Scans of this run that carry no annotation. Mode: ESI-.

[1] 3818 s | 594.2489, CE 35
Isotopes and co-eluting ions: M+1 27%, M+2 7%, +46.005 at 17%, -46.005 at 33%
mz,intensity
254.188,210
272.180,461
321.215,999
388.360,176
418.311,355
450.279,210
516.319,135
532.211,223
560.333,224
576.219,362

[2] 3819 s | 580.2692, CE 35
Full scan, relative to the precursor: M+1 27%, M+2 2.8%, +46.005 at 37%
mz,intensity
254.127,127
272.199,98
288.177,56
306.132,999
518.235,49
536.251,235
562.304,61

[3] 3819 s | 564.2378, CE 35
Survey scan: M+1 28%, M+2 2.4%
mz,intensity
254.186,101
270.077,58
271.075,72
272.116,124
288.059,69
289.057,77
306.168,999
307.168,612
469.348,102
547.163,126

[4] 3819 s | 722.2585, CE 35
mz,intensity
388.162,114
406.254,176
408.151,96
434.290,89
448.350,155
449.275,81
524.216,260
542.358,186
560.258,999
678.259,664

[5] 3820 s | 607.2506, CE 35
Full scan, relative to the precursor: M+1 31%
mz,intensity
269.961,417
401.279,999
531.518,376
547.336,272
563.628,316
564.624,377
565.350,269
574.467,304
588.534,356
589.467,295

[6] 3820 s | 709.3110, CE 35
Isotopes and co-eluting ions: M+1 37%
mz,intensity
288.089,355
306.150,999
521.156,199
563.125,413
582.381,708
646.829,185
663.156,193
677.510,243
690.345,263
691.355,599

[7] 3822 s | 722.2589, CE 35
mz,intensity
372.392,86
388.201,78
406.234,310
447.241,85
448.511,238
524.145,248
542.403,118
560.375,979
660.434,171
678.332,999

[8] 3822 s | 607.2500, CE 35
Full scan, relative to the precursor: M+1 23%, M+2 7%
mz,intensity
269.097,666
270.297,428
294.865,401
385.270,365
389.449,334
401.215,597
562.407,389
563.491,588
564.196,371
565.075,999

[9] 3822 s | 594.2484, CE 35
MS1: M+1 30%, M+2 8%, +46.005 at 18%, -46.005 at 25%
mz,intensity
254.145,294
272.142,599
321.195,999
388.281,266
418.303,231
450.127,358
516.409,181
532.378,118
560.257,216
576.197,340

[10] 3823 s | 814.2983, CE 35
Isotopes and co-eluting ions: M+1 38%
mz,intensity
470.048,110
486.232,195
502.175,62
504.244,377
518.365,112
536.198,999
538.276,261
662.287,121
778.228,93
796.277,543

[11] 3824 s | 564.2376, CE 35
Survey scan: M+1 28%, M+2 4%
mz,intensity
179.154,67
254.038,172
255.129,85
271.092,68
272.196,177
273.164,115
306.102,999
307.110,765
469.483,69
547.257,80

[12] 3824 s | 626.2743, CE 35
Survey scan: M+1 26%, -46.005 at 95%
mz,intensity
254.098,167
272.155,567
306.047,50
321.166,76
353.311,999
563.226,139
581.776,34
594.300,109
607.862,95
608.469,83

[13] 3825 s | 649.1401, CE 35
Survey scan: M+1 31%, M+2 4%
mz,intensity
344.122,53
355.159,41
519.419,43
571.528,48
577.469,35
586.268,43
602.690,92
603.338,97
605.215,999
631.387,51

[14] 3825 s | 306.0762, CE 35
mz,intensity
127.950,88
142.970,126
160.057,94
177.106,68
178.945,72
210.237,32
254.067,779
272.111,999
287.250,78
288.132,571

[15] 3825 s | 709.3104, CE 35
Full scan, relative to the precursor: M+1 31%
mz,intensity
306.196,999
402.824,201
561.865,196
616.435,202
631.013,222
663.210,237
665.449,236
677.215,225
691.363,532
694.486,262

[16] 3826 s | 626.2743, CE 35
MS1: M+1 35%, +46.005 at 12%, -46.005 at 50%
mz,intensity
254.178,93
272.159,368
353.291,999
497.352,39
563.336,147
594.313,98
608.207,156

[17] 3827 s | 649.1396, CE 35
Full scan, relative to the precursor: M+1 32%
mz,intensity
310.362,40
328.240,53
586.108,129
586.974,37
590.885,33
603.244,55
605.340,999
611.347,59
631.380,53
633.399,33

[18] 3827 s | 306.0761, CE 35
mz,intensity
127.960,67
142.896,87
160.040,94
177.058,71
179.035,113
210.115,35
254.069,813
272.187,999
288.220,543

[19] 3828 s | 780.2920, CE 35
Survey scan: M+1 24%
mz,intensity
486.271,218
504.227,587
530.301,637
617.428,250
651.345,336
728.252,368
744.266,240
746.354,305
761.794,189
762.437,999

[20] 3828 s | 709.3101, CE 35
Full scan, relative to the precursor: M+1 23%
mz,intensity
254.315,198
272.167,172
306.228,999
335.319,122
563.454,196
652.593,134
665.285,633
677.246,377
681.179,212
691.268,564

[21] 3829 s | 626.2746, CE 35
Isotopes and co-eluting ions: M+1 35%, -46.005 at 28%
mz,intensity
179.096,63
254.077,172
272.170,579
321.398,34
353.325,999
497.354,57
563.231,138
576.090,39
594.320,121
608.149,172

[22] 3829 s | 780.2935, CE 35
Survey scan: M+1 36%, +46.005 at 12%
mz,intensity
486.299,209
504.279,367
530.375,279
548.348,129
651.411,128
684.380,106
728.409,217
744.221,140
746.261,302
762.326,999

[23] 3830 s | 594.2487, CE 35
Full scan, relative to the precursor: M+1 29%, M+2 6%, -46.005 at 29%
mz,intensity
210.240,152
252.913,119
254.186,676
272.136,999
273.068,307
321.273,822
322.234,553
466.317,143
576.470,172
577.243,435

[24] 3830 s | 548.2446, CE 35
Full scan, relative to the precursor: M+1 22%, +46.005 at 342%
mz,intensity
254.134,388
272.251,960
275.102,336
283.063,367
353.137,264
379.306,460
402.291,362
419.411,259
530.040,999
530.670,293

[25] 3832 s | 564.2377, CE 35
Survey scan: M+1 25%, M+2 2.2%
mz,intensity
254.138,165
269.060,124
270.049,131
272.148,114
288.161,49
306.081,999
431.937,47
546.323,58

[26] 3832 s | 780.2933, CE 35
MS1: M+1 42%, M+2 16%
mz,intensity
442.325,166
486.275,469
504.264,420
530.279,383
548.302,165
617.324,235
651.386,189
728.468,225
746.341,333
762.309,999

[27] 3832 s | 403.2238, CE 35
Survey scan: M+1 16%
mz,intensity
167.084,135
191.112,999
231.144,364
274.223,149
298.238,132
341.273,313
357.220,209
359.273,628
371.317,142
385.241,169

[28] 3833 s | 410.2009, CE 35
mz,intensity
238.734,323
278.043,301
305.247,386
323.101,834
324.095,443
330.246,375
332.249,494
364.129,271
366.131,570
392.303,999

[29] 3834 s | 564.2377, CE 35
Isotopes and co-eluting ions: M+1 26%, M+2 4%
mz,intensity
210.075,32
254.156,101
269.071,104
270.165,166
272.230,97
288.114,46
291.205,32
306.205,999
432.202,31
546.283,31

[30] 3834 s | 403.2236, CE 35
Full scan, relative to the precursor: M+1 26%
mz,intensity
167.064,106
188.159,120
191.104,999
231.180,260
274.234,168
341.399,294
347.311,120
357.179,120
359.325,478
385.125,144

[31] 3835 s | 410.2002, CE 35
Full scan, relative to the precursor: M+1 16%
mz,intensity
186.184,146
241.271,999
300.359,486
309.240,166
314.324,208
321.318,290
323.242,263
325.297,185
365.227,265
366.243,610

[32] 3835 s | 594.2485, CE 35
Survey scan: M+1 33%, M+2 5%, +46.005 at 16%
mz,intensity
210.196,280
254.125,358
255.185,175
272.068,999
273.120,219
321.245,809
322.309,355
550.499,297
551.388,239
577.245,283

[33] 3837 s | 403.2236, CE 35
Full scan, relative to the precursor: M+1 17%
mz,intensity
167.112,114
191.186,999
205.229,123
231.096,259
274.294,125
298.311,118
341.337,327
357.284,102
359.258,515
385.334,160

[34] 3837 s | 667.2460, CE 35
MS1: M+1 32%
mz,intensity
254.060,999
272.205,653
304.209,471
306.066,309
344.204,446
350.192,453
394.022,246
538.171,482
623.392,439
649.266,933

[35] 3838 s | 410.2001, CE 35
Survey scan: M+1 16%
mz,intensity
241.208,999
242.277,667
300.072,445
306.266,576
323.160,453
332.273,750
366.441,542
372.130,459
391.423,458
392.212,855

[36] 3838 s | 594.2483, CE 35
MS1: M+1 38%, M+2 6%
mz,intensity
254.175,339
272.198,999
273.233,141
321.254,840
322.140,273
531.126,127
551.314,140
563.240,186
576.316,340
577.118,249

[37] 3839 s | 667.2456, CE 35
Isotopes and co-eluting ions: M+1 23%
mz,intensity
254.078,914
272.182,911
304.146,905
306.131,677
350.242,549
362.377,153
394.148,318
538.355,333
623.171,254
649.313,999

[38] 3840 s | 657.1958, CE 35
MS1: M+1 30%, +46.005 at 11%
mz,intensity
477.432,117
503.290,999
521.252,335
527.791,82
561.635,134
597.232,78
604.498,55
612.647,56
625.374,220
638.769,167

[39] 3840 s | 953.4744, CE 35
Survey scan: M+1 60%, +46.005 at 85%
mz,intensity
453.475,58
477.534,189
521.386,406
549.402,64
593.354,216
611.404,35
746.011,40
909.575,999
918.509,54
935.362,180

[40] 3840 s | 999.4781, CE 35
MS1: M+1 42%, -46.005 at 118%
mz,intensity
481.160,253
674.141,539
705.800,158
852.401,191
870.378,304
940.919,527
952.348,477
955.593,297
976.732,252
980.927,999

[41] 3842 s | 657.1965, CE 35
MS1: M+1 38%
mz,intensity
307.078,37
502.583,101
503.333,999
521.167,137
584.965,56
600.707,43
612.361,50
613.415,50
621.237,44
639.284,71

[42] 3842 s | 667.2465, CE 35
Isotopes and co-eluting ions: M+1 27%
mz,intensity
209.945,197
254.118,999
272.288,421
304.161,225
305.975,137
344.156,144
350.275,168
538.383,374
623.409,429
649.224,818

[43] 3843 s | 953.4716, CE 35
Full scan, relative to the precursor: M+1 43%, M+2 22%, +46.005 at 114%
mz,intensity
407.380,98
477.526,52
521.612,215
549.137,80
593.384,244
611.674,72
891.446,228
909.027,135
909.645,999
935.352,302

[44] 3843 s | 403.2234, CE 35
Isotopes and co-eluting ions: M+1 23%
mz,intensity
191.241,997
192.214,999
232.208,476
275.304,417
299.360,201
342.336,428
348.257,163
358.137,335
360.380,949
386.386,275

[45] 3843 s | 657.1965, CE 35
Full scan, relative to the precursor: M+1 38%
mz,intensity
306.134,788
385.274,465
400.189,285
402.126,245
477.877,202
503.257,792
504.229,999
586.212,260
625.748,330
640.203,382

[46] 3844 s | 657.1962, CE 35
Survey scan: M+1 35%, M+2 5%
mz,intensity
495.097,32
503.260,999
521.246,413
561.550,42
613.331,67
621.269,35
627.568,50
638.799,127

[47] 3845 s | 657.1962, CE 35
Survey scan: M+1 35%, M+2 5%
mz,intensity
306.221,875
385.351,183
503.484,474
504.303,999
521.066,220
522.129,325
614.018,292
636.390,207
640.248,585
642.628,185

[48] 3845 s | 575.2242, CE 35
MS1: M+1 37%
mz,intensity
310.323,99
401.358,389
409.734,203
413.374,134
423.518,99
471.303,125
513.429,635
528.879,109
531.325,335
557.266,999

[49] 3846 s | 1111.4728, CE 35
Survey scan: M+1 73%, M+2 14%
mz,intensity
760.416,53
794.300,53
838.251,51
938.573,43
1033.403,31
1049.411,230
1067.473,999
1093.520,35

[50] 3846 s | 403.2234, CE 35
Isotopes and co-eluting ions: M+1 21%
mz,intensity
187.987,203
191.128,764
192.159,845
231.122,232
232.182,269
275.310,337
342.252,371
348.239,243
359.374,225
360.337,999

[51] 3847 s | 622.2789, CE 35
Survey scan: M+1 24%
mz,intensity
186.036,34
312.232,125
330.179,43
346.139,51
364.166,999
604.276,73

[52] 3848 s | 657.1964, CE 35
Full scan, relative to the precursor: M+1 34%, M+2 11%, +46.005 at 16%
mz,intensity
306.147,999
355.738,165
402.176,391
503.471,410
504.275,800
522.226,383
577.840,189
582.321,265
626.049,512
640.395,280

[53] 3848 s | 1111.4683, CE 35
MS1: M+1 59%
mz,intensity
794.545,50
838.371,42
938.334,46
998.542,33
1031.449,34
1049.466,226
1067.585,999
1093.465,79

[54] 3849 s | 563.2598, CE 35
mz,intensity
269.073,999
310.969,36
401.392,75
413.369,49
431.136,255
443.180,44
445.331,628
519.264,93

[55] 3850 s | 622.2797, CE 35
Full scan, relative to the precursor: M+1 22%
mz,intensity
312.211,80
330.252,107
346.259,98
364.234,999
603.430,43
604.312,52

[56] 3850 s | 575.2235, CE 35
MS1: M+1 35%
mz,intensity
229.073,151
401.350,999
413.177,217
439.447,217
457.199,119
497.098,108
513.386,436
528.762,348
531.238,204
557.126,582

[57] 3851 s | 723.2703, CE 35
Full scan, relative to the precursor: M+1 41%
mz,intensity
306.163,591
351.193,311
369.226,839
447.170,905
507.399,291
645.403,492
679.473,821
689.370,999
703.988,444
705.249,913

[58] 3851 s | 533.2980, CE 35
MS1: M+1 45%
mz,intensity
285.993,122
329.309,462
339.067,109
361.335,534
387.335,91
457.347,640
483.389,76
489.405,999
501.180,152
515.226,281

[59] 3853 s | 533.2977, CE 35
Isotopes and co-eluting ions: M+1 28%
mz,intensity
329.358,540
339.072,86
361.238,563
387.190,183
457.402,696
483.268,97
487.256,82
489.376,999
501.312,222
515.432,146

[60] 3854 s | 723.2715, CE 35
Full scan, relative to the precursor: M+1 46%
mz,intensity
240.259,548
306.219,931
369.265,603
403.342,399
429.192,614
447.182,659
645.205,610
689.157,999
704.833,440
705.490,400

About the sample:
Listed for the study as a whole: Petroselinum crispum, blank sample
Acquired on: LTQ-FT (Thermo Fisher Scientific)
Sample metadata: organism: Petroselinum crispum; cultivar: Paramount; treatment: cultivation shelf grown; tissue: root
Title: LC-MS analysis of parsley
